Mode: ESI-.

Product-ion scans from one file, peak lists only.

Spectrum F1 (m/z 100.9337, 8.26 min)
intense | 100.9336
moderate | 57.9935

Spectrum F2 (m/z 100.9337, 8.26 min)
intense | 100.9337
moderate | 99.9258

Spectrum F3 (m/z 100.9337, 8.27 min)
intense | 100.9337
moderate | 80.0016
faint | 98.9392, 89.0245, 93.0207

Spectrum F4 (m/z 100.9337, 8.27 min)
intense | 100.9336, 99.9258
moderate | 100.9259

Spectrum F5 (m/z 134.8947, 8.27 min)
intense | 134.8949
moderate | 134.8670
faint | 135.0426

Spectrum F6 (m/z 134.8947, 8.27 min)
intense | 134.8949
faint | 134.8681, 135.0426

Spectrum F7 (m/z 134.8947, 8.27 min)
intense | 134.8949
faint | 134.8680, 135.0425

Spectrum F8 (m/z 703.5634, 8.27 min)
intense | 703.4415

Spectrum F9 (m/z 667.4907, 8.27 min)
intense | 667.4906, 202.0788
moderate | 384.1913, 203.0826, 383.1899

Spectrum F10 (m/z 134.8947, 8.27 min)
intense | 134.8947
faint | 132.9002

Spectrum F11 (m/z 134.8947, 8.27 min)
intense | 134.8948
faint | 99.9258, 66.0097

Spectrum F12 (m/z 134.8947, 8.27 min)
intense | 134.8950
faint | 99.9259, 66.0097

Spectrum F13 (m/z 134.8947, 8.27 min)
intense | 134.8949
faint | 99.9258

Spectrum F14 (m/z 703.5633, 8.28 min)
intense | 703.5634
moderate | 501.3546, 502.3579

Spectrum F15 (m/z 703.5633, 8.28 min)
intense | 635.4488, 199.1704, 200.1738

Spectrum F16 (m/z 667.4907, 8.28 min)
intense | 667.4908
faint | 501.3546

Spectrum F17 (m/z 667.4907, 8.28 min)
intense | 667.4910, 202.0788
moderate | 384.1920
faint | 203.0824, 383.1880

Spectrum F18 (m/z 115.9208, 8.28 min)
intense | 115.9209
faint | 99.9259, 72.0171

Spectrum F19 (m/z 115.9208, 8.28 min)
intense | 115.9209
faint | 99.9257

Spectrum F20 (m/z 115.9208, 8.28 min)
intense | 115.9209
faint | 99.9259

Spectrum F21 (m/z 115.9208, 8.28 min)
intense | 115.9209
faint | 99.9259

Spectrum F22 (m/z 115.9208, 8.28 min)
intense | 115.9208
faint | 99.9258

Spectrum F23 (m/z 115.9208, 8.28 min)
intense | 115.9209
moderate | 99.9258

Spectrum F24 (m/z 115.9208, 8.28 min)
intense | 115.9208
moderate | 99.9258

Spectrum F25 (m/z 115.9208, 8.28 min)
intense | 115.9209
moderate | 99.9258

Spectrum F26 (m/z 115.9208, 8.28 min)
intense | 115.9209
faint | 99.9258

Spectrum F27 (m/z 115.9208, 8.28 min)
intense | 115.9208
faint | 113.9263

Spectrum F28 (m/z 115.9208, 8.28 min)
intense | 115.9208
faint | 99.9259

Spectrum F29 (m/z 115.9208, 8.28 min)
intense | 115.9208
faint | 99.9257

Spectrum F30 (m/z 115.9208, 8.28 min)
intense | 115.9208
faint | 99.9258

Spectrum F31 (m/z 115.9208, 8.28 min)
intense | 115.9208
faint | 99.9258

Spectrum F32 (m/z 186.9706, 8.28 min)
intense | 186.9707, 95.0138

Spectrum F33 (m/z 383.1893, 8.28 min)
intense | 383.1896
moderate | 116.9286, 99.9258, 115.9207, 202.0788
faint | 371.1886, 353.1783, 339.1993, 203.0820

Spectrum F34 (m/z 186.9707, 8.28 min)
intense | 186.9706, 95.0138

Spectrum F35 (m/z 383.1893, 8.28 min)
intense | 383.1895
moderate | 116.9286, 99.9258, 115.9207
faint | 202.0788, 371.1898, 353.1784, 100.9337, 339.1990

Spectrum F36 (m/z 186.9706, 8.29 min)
intense | 95.0139, 186.9706

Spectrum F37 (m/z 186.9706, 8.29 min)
intense | 95.0139, 186.9707

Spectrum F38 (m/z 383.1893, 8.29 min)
intense | 383.1895, 116.9286, 99.9258
moderate | 115.9208

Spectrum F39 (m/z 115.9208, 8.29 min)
intense | 115.9208
faint | 99.9258, 72.0171

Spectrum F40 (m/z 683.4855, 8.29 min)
intense | 683.4863
moderate | 202.0788

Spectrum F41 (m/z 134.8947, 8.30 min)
intense | 134.8948
faint | 134.8682, 134.9219, 135.0423, 134.9155

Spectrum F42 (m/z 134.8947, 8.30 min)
intense | 134.8949
faint | 134.8678, 135.0423

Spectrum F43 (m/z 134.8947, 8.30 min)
intense | 134.8949
faint | 134.8659, 135.0424

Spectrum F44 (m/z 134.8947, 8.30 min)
intense | 134.8948
faint | 134.8679, 135.0424

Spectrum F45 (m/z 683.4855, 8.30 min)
intense | 683.4858, 202.0788

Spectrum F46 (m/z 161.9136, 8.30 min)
intense | 115.9208
moderate | 161.9135

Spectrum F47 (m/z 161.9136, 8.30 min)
intense | 115.9208
moderate | 161.9135

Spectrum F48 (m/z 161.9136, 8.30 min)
intense | 115.9208
moderate | 161.9136

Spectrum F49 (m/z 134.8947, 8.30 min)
intense | 134.8949
faint | 134.8682, 134.9221

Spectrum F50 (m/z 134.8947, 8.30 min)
intense | 134.8950
faint | 134.8677, 135.0425

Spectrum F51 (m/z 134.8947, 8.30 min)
intense | 134.8949
faint | 134.8682, 134.9159, 134.9217, 134.9398, 135.0427

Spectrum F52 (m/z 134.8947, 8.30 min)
intense | 134.8949
moderate | 134.8670
faint | 135.0425

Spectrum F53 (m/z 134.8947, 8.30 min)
intense | 134.8949
faint | 134.8677, 135.0426

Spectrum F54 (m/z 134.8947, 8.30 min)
intense | 134.8949
faint | 134.8679, 135.0427

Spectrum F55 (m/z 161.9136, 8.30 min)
intense | 161.9136, 115.9208

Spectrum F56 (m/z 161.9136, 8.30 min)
intense | 115.9209, 161.9137

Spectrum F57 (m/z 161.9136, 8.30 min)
intense | 115.9209, 161.9138

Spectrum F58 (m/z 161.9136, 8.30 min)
intense | 161.9137, 115.9208

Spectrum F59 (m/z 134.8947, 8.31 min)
intense | 134.8949
faint | 99.9258, 66.0098

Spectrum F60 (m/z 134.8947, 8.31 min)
intense | 134.8948
faint | 99.9258, 66.0098

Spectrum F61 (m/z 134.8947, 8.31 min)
intense | 134.8949
faint | 99.9258

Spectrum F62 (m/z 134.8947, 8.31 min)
intense | 134.8949
faint | 99.9258, 66.0098

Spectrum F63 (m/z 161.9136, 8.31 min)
intense | 115.9207, 161.9135

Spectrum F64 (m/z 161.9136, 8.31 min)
intense | 115.9207, 161.9135

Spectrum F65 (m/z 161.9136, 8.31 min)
intense | 161.9137, 115.9209

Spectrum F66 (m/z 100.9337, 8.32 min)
intense | 100.9336
moderate | 57.9935

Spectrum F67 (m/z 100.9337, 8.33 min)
intense | 100.9335
faint | 57.9934

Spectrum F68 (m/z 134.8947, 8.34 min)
intense | 134.8947

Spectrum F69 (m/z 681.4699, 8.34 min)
intense | 681.4705

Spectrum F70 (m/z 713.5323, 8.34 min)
intense | 713.5329, 202.0788

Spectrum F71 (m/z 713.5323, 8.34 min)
intense | 713.5344

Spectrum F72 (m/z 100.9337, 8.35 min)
intense | 100.9335
moderate | 99.9257

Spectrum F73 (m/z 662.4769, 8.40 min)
intense | 662.4769

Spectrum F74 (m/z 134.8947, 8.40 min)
intense | 134.8949
moderate | 134.8663
faint | 135.0426

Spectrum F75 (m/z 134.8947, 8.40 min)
intense | 134.8949, 134.8658
moderate | 135.0426

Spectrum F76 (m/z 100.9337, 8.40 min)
intense | 100.9337
faint | 98.9392

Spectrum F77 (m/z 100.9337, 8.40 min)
intense | 100.9336, 99.9257, 100.9257

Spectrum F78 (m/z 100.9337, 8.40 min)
intense | 100.9338, 99.9258, 100.9259
moderate | 100.9459

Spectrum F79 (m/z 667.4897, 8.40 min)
intense | 667.4903

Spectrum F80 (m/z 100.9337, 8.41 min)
intense | 100.9337
moderate | 89.0244, 80.0016, 93.0207

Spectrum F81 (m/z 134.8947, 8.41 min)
intense | 134.8949
faint | 99.9258

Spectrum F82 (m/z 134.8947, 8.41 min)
intense | 134.8947
faint | 99.9257, 66.0097

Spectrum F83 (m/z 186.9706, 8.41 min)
intense | 186.9707

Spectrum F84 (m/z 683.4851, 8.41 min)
intense | 683.4858

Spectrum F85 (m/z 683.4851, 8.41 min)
intense | 683.4877

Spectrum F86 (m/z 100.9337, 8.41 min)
intense | 100.9336
moderate | 57.9935

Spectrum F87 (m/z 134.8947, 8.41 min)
intense | 134.8949
moderate | 134.8660
faint | 134.9219, 134.9159, 135.0425

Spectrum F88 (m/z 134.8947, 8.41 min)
intense | 134.8949
moderate | 134.8661
faint | 135.0426

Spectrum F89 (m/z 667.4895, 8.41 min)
intense | 667.4919

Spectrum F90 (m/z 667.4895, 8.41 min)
intense | 667.4830

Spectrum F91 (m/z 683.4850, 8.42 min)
intense | 683.4922

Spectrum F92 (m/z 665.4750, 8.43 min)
intense | 665.4750, 583.4330

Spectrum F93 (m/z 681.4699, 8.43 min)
intense | 681.4698

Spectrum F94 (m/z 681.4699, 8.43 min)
intense | 681.4692
moderate | 202.0788

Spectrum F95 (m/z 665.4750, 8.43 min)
intense | 665.4751, 662.4769
moderate | 663.4807

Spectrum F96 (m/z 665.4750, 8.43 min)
intense | 665.4736
moderate | 202.0788

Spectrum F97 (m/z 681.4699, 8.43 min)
intense | 202.0788, 115.9208, 134.8947, 100.9337
moderate | 144.9235, 665.4751, 145.9631, 146.9660, 161.9136, 203.0821

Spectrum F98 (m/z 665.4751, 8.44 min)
intense | 665.4747
moderate | 202.0788

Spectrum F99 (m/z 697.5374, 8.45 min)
intense | 697.5378, 202.0788

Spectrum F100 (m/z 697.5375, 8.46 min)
intense | 697.5381
moderate | 202.0788
